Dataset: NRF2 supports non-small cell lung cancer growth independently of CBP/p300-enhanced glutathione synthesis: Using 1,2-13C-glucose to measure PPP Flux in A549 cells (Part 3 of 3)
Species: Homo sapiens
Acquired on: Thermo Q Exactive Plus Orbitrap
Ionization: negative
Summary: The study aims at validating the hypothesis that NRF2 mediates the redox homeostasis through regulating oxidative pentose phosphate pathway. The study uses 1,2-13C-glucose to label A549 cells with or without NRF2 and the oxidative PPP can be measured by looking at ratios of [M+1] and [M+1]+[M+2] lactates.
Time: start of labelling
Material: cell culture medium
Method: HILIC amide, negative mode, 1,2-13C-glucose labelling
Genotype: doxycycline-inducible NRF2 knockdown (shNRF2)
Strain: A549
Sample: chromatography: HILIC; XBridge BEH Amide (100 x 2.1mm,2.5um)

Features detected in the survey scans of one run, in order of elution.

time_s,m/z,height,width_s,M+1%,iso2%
350,154.938,8.1e4,7,-,-
350,116.933,4.4e5,6,-,-
351,469.160,1.0e5,23,-,-
351,496.160,8.2e4,23,-,-
351,169.876,1.4e5,1,-,-
351,155.007,7.9e4,8,-,-
351,137.026,7.8e4,6,-,-
352,125.899,2.9e5,5,-,-
352,185.045,1.0e5,4,-,-
352,127.075,8.9e4,3,-,-
352,267.054,8.6e4,10,-,-
352,129.055,3.0e5,3,-,-
352,327.003,8.6e4,13,-,-
353,123.901,9.2e5,15,-,-
354,125.899,3.0e5,6,-,-
354,224.989,3.0e5,12,-,-
354,217.011,1.2e5,6,-,-
354,186.076,1.0e5,14,-,-
355,65.013,1.1e6,21,-,-
355,60.031,1.6e5,8,-,-
355,155.007,8.4e4,6,-,-
356,228.004,7.1e4,12,-,-
356,154.940,7.6e4,2,-,-
357,116.933,4.2e5,2,-,-
358,155.063,8.4e4,8,-,-
358,169.876,1.5e5,7,-,-
358,217.011,1.1e5,3,-,-
358,155.007,9.3e4,7,-,-
359,125.899,2.6e5,4,-,-
360,173.103,1.7e5,18,-,-
360,60.019,1.9e5,2,-,-
361,123.901,7.4e5,13,-,-
362,511.091,8.9e4,2,-,-
362,154.938,7.8e4,6,-,-
362,126.904,7.4e4,4,-,-
363,125.899,2.2e5,2,-,-
363,217.011,1.3e5,2,-,-
363,248.987,7.5e4,5,-,-
363,78.958,3.1e5,71,-,-
363,224.877,9.2e4,36,-,-
